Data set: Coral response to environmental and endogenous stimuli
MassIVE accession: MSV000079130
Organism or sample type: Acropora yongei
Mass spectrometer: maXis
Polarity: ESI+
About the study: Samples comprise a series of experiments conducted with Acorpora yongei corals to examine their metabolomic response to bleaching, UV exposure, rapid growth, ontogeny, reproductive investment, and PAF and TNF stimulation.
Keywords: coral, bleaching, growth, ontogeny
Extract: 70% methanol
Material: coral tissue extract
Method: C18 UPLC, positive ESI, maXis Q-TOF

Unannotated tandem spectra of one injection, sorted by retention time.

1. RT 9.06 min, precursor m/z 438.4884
121.070 (66), 131.049 (57), 137.061 (53), 148.080 (59), 159.090 (74), 173.083 (55), 177.088 (55), 217.038 (65), 225.169 (50), 237.154 (61), 242.280 (100), 301.096 (55), 360.183 (64), 424.338 (59)

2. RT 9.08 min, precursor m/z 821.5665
184.073 (100), 226.952 (95), 294.932 (62), 336.930 (54), 349.275 (48), 362.923 (54), 417.331 (47), 425.332 (47), 438.502 (49), 546.423 (50), 640.355 (47), 687.476 (89), 688.477 (68), 763.481 (47)

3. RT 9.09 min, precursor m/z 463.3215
175.107 (31), 177.093 (30), 193.086 (38), 239.089 (36), 329.255 (31), 329.999 (32), 353.258 (36), 407.205 (32), 425.341 (47), 429.233 (32), 433.818 (30), 444.247 (32), 461.257 (30), 461.324 (100)

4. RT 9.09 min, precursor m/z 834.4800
277.175 (28), 313.275 (35), 362.944 (24), 364.217 (32), 397.258 (22), 463.346 (36), 464.341 (24), 617.480 (100), 618.484 (50), 649.507 (58), 650.507 (52), 651.509 (24), 802.488 (21), 803.492 (20)

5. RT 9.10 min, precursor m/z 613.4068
111.048 (98), 123.026 (87), 149.061 (89), 237.141 (97), 261.061 (84), 299.160 (95), 351.221 (100), 414.245 (89), 429.297 (79), 463.325 (83), 463.332 (81), 543.302 (84), 611.343 (83), 611.448 (86)

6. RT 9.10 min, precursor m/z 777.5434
184.072 (100), 200.946 (31), 230.128 (35), 242.090 (32), 299.122 (30), 306.098 (28), 336.910 (29), 362.927 (28), 392.921 (28), 449.326 (42), 463.340 (63), 464.343 (41), 531.387 (30), 707.407 (31)

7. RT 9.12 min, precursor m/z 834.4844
184.071 (41), 226.948 (27), 364.213 (15), 396.226 (14), 430.916 (18), 463.330 (31), 464.330 (19), 617.481 (100), 618.478 (23), 619.461 (19), 619.501 (38), 620.497 (15), 649.501 (57), 650.511 (30)

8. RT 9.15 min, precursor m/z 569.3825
102.986 (36), 120.966 (36), 158.968 (81), 179.141 (35), 193.091 (58), 204.260 (54), 215.112 (45), 226.953 (100), 229.121 (36), 258.128 (35), 305.177 (43), 315.198 (57), 501.343 (35), 507.365 (36)

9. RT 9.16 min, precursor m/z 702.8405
198.956 (14), 226.950 (100), 363.274 (19), 427.105 (14), 429.292 (73), 430.292 (16), 430.309 (21), 431.362 (14), 497.277 (17), 521.339 (15), 574.351 (14), 605.385 (18), 699.493 (17), 700.474 (19)

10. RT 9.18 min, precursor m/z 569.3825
113.132 (20), 199.129 (20), 226.949 (100), 244.023 (22), 287.102 (22), 315.199 (37), 393.315 (24), 403.240 (23), 430.340 (24), 431.318 (33), 521.423 (20), 522.346 (30), 526.366 (27), 533.378 (20)

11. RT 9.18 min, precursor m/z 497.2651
104.105 (6), 158.962 (21), 217.125 (4), 226.949 (11), 235.124 (4), 256.272 (6), 337.161 (5), 413.354 (4), 429.291 (100), 430.294 (26), 431.289 (6), 494.547 (5), 495.253 (5), 495.295 (7)

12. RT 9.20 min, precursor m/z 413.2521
109.103 (15), 150.127 (15), 152.114 (17), 171.008 (44), 172.005 (15), 189.016 (100), 189.923 (16), 190.017 (17), 209.190 (13), 227.171 (14), 239.180 (17), 301.140 (78), 302.147 (27), 413.256 (69)
